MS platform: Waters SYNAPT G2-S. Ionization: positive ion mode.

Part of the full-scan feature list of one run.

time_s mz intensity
8 193.1234 5.8e2
8 171.1010 4.5e2
8 526.3904 4.3e2
9 293.2094 4.2e2
10 146.0708 4.2e2
10 191.0904 4.0e2
10 174.1023 3.8e2
14 179.1055 6.8e2
14 136.9795 4.7e2
14 270.9143 4.3e2
15 250.1178 6.1e2
15 415.2692 5.0e2
15 549.4851 4.8e2
16 259.9630 4.7e2
16 236.1715 3.6e2
16 150.0661 3.5e2
17 705.5806 8.9e2
17 273.1678 4.0e2
17 187.0024 3.9e2
18 459.2837 7.8e2
18 425.3257 5.4e2
19 194.9351 1.5e3
19 191.9175 1.0e3
19 231.0653 9.8e2
19 148.9958 7.6e2
19 122.9493 7.3e2
19 117.9597 6.2e2
20 307.0959 9.0e3
20 226.8719 5.3e3
20 399.1214 4.9e3
20 254.8676 4.4e3
20 225.8651 4.3e3
20 180.8678 3.8e3
20 106.0043 3.7e3
20 108.9615 3.5e3
20 158.0962 3.3e3
20 427.1164 3.2e3
20 229.1405 3.2e3
20 441.8002 2.9e3
20 267.8984 2.7e3
20 109.9693 2.7e3
20 93.9744 2.7e3
20 272.8782 2.2e3
20 398.8429 2.0e3
20 229.8922 1.9e3
20 221.8940 1.7e3
20 215.0692 1.7e3
20 182.9615 1.7e3
20 219.0468 1.6e3
20 197.8925 1.5e3
20 482.8266 1.4e3
20 426.8361 1.4e3
20 301.8601 1.2e3
20 96.9720 1.2e3
20 550.3415 1.1e3
20 313.9042 1.1e3
20 385.8102 1.1e3
20 300.8729 1.0e3
20 213.0542 1.0e3
20 197.8702 8.7e2
22 246.8615 1.7e4
22 230.8895 1.2e4
22 137.9641 6.5e3
22 245.8648 5.0e3
22 383.1266 3.1e3
22 186.8999 3.1e3
22 156.8895 2.9e3
22 244.8665 2.8e3
22 208.9119 2.8e3
22 147.0309 2.4e3
22 262.8611 2.3e3
22 121.0284 2.0e3
22 213.8647 1.9e3
22 188.9054 1.8e3
22 96.9377 1.7e3
22 291.1010 1.7e3
22 84.9379 1.7e3
22 241.8841 1.6e3
22 217.8596 1.5e3
22 202.8951 1.5e3
22 255.8551 1.4e3
22 326.7975 1.4e3
22 295.8940 1.4e3
22 571.4251 1.3e3
22 254.8913 1.3e3
22 298.8771 1.1e3
22 92.9667 1.1e3
22 445.2621 1.1e3
22 594.3675 1.1e3
22 228.8938 1.0e3
22 115.9794 1.0e3
22 266.8905 1.0e3
22 244.9168 9.5e2
22 164.8734 9.1e2
22 440.2079 8.7e2
22 105.9540 6.7e2
23 243.1487 1.4e4
23 217.1330 1.2e4
23 288.2890 1.2e4
23 97.9689 1.1e4
23 149.0233 9.8e3
23 123.0553 8.6e3
23 275.1746 8.6e3
23 415.2102 8.0e3
23 181.1010 7.5e3
23 98.9613 7.3e3
23 96.9611 6.8e3
23 244.2629 5.2e3
23 172.8617 4.5e3
23 139.9878 4.3e3
23 202.8721 4.3e3
23 372.2424 4.0e3
23 119.0856 4.0e3
23 141.9586 3.7e3
23 165.0699 3.2e3
23 81.0700 3.1e3
23 131.9298 3.1e3
23 218.8673 3.1e3
23 273.1597 2.9e3
23 251.9505 2.9e3
23 318.7911 2.9e3
23 257.1644 2.8e3
23 261.1588 2.8e3
23 278.8336 2.8e3
23 95.0854 2.3e3
23 130.9581 2.3e3
23 233.1282 2.3e3
23 124.9648 2.2e3
23 302.8193 2.0e3
23 141.9830 2.0e3
23 240.8843 2.0e3
23 358.9796 1.8e3
23 125.9641 1.8e3
23 213.8880 1.7e3
23 256.8530 1.7e3
23 154.9902 1.7e3
23 95.9533 1.6e3
23 310.3101 1.6e3
23 331.0489 1.6e3
23 106.0288 1.5e3
23 370.2684 1.5e3
23 254.8549 1.5e3
23 342.2378 1.4e3
23 258.8859 1.3e3
23 335.1662 1.2e3
23 185.1387 1.1e3
23 291.1254 1.1e3
23 236.8327 1.1e3
23 333.1927 1.1e3
23 722.5051 1.1e3
23 173.9298 1.0e3
23 892.5390 1.0e3
23 138.9942 9.6e2
23 273.1955 9.5e2
23 173.8689 8.9e2
23 207.9002 8.7e2
23 70.9420 8.5e2
23 268.8788 8.1e2
23 721.5045 7.9e2
23 238.8833 7.7e2
23 256.2630 7.5e2
23 615.4506 7.2e2
23 442.2992 7.0e2
23 184.8629 5.8e2
24 259.1799 9.5e4
24 113.9637 4.2e4
24 245.1641 2.6e4
24 72.9372 1.5e4
24 315.0747 1.1e4
24 281.1614 8.8e3
24 380.2233 8.3e3
24 339.1972 7.6e3
24 122.9639 7.3e3
24 341.3041 6.7e3
24 316.3205 5.7e3
24 299.2937 5.7e3
24 352.1923 5.6e3
24 311.1658 5.5e3
24 313.2731 4.2e3
24 569.3624 3.8e3
24 231.1484 3.7e3
24 100.9569 3.6e3
24 137.9872 3.4e3
24 271.2624 3.2e3
24 267.1463 3.1e3
24 281.1247 3.1e3
24 167.9933 3.1e3
24 111.9685 2.9e3
24 321.3148 2.8e3
24 297.1564 2.5e3
24 272.2944 2.0e3
24 324.2426 1.9e3
24 239.1149 1.7e3
24 337.1808 1.6e3
24 109.1011 1.6e3
24 137.1324 1.6e3
24 297.0989 1.4e3
24 240.9927 1.4e3
24 256.9654 1.3e3
24 421.2282 1.3e3
24 806.5040 1.3e3
24 360.3228 1.3e3
24 329.1464 1.2e3
24 532.4082 1.2e3
24 134.9539 1.2e3
24 283.1389 1.2e3
24 277.1084 1.1e3
24 381.2966 1.1e3
24 462.2548 1.1e3
24 760.4587 1.1e3
24 438.2631 1.1e3
24 105.0699 1.1e3
24 133.9269 1.1e3
24 136.9798 1.1e3
24 473.3169 1.1e3
24 194.9516 1.1e3
24 313.1513 1.0e3
24 848.5138 9.4e2
24 422.1431 9.0e2
24 163.9904 7.7e2
24 335.1248 7.3e2
25 338.3409 3.1e4
25 453.1661 1.2e4
25 437.1921 7.9e3
25 701.4071 7.6e3
25 822.4784 5.8e3
25 685.4326 4.6e3
25 219.1738 3.9e3
25 323.2250 3.5e3
25 295.1938 2.6e3
25 379.7024 1.9e3
25 516.2418 1.7e3
25 81.9376 1.6e3
25 132.9553 1.5e3
25 329.1218 1.4e3
25 179.9864 1.2e3
25 232.9558 1.1e3
25 393.2197 1.1e3
25 605.3074 1.1e3
25 309.1496 1.0e3
25 192.8917 8.7e2
25 368.4241 8.5e2
25 571.3615 7.7e2
25 443.2679 6.8e2
26 663.4515 1.7e4
26 401.1429 1.2e4
26 615.3361 7.5e3
26 607.3893 4.3e3
26 519.1425 1.5e3
26 503.1471 1.3e3
26 442.1697 1.3e3
26 614.3390 1.1e3
26 303.3042 9.5e2
26 399.1472 8.8e2
26 804.4874 8.8e2
26 196.0021 8.5e2
26 188.6472 8.4e2
26 372.2206 7.2e2
26 613.3395 7.1e2
26 536.3818 6.3e2
27 531.4060 3.0e3
27 542.3712 1.7e3
27 400.1476 1.6e3
27 570.3657 1.5e3
27 551.3256 1.2e3
27 161.0263 9.1e2
27 509.3627 8.5e2
27 271.0952 8.0e2
28 537.3934 3.3e5
28 385.1709 1.2e4
28 143.0161 5.6e3
28 686.4360 2.4e3
28 521.4198 2.2e3
28 534.3854 2.0e3
28 277.1835 1.2e3
28 572.4321 1.0e3
28 576.4026 1.0e3
28 561.4728 9.6e2
28 538.4395 8.7e2
28 633.3408 6.2e2
29 553.3671 1.6e5
29 515.4113 1.2e5
29 599.3633 4.9e3
29 347.2240 3.2e3
29 556.4372 2.6e3
29 535.3815 1.6e3
29 594.4138 1.2e3
29 193.0889 8.4e2
29 215.0347 6.3e2
31 329.2137 2.2e4
31 558.4518 1.6e3
31 554.4212 1.5e3
31 406.1719 8.6e2
31 392.1551 8.1e2
31 179.0918 8.1e2
31 220.1116 6.9e2
31 592.3773 5.9e2
31 152.1022 5.2e2
31 157.1080 5.2e2
31 750.4057 5.1e2
32 647.4566 7.3e3
32 560.4688 1.9e3
32 237.2206 9.3e2
32 209.1885 8.7e2
32 513.3937 6.7e2
32 552.5045 6.6e2
32 577.5165 5.2e2
32 193.1061 5.1e2
32 495.4391 4.5e2
33 216.9836 1.8e3
33 599.4798 1.1e3
33 551.4076 9.7e2
33 327.1986 9.0e2
33 369.1938 8.8e2
33 585.3406 6.6e2
33 567.3832 6.0e2
33 565.5171 4.7e2
34 632.3373 9.3e2
34 221.1509 4.9e2
34 559.4556 4.7e2
34 514.4010 4.6e2
36 393.2086 4.7e2
36 81.0698 4.4e2
37 436.7726 6.9e2
37 250.1180 6.2e2
37 597.0824 5.2e2
38 537.4500 5.9e2
40 297.2166 5.8e2
40 282.2775 5.4e2
40 549.4870 5.1e2
40 70.9419 4.0e2
40 142.0974 3.7e2
41 370.3534 5.4e2
41 157.0452 4.6e2
41 137.0947 3.7e2
42 188.9174 4.8e2
42 158.9697 4.4e2
42 635.3816 4.2e2
43 281.0507 7.1e2
43 288.9211 5.4e2
43 140.9168 5.4e2
43 337.2338 3.9e2
44 506.1865 5.1e2
44 640.5851 4.3e2
44 264.8983 4.0e2
44 299.1065 3.5e2
45 119.0886 6.4e2
45 98.9853 4.5e2
47 458.7860 5.4e2
47 476.1637 5.3e2
47 613.0558 5.3e2
47 192.9294 4.8e2
47 136.0612 3.5e2
48 305.1559 6.4e2
48 415.2700 6.1e2
48 237.2204 6.0e2
48 221.1383 5.8e2
48 209.1897 5.3e2
48 317.1065 5.0e2
50 184.8848 8.3e2
50 213.8888 6.1e2
50 252.9069 5.6e2
51 158.0402 5.9e2
51 182.9858 4.7e2
51 277.2128 3.6e2
51 205.1186 3.4e2
52 277.1794 7.1e2
52 113.0710 5.5e2
54 219.1589 4.3e2
54 113.0599 3.8e2
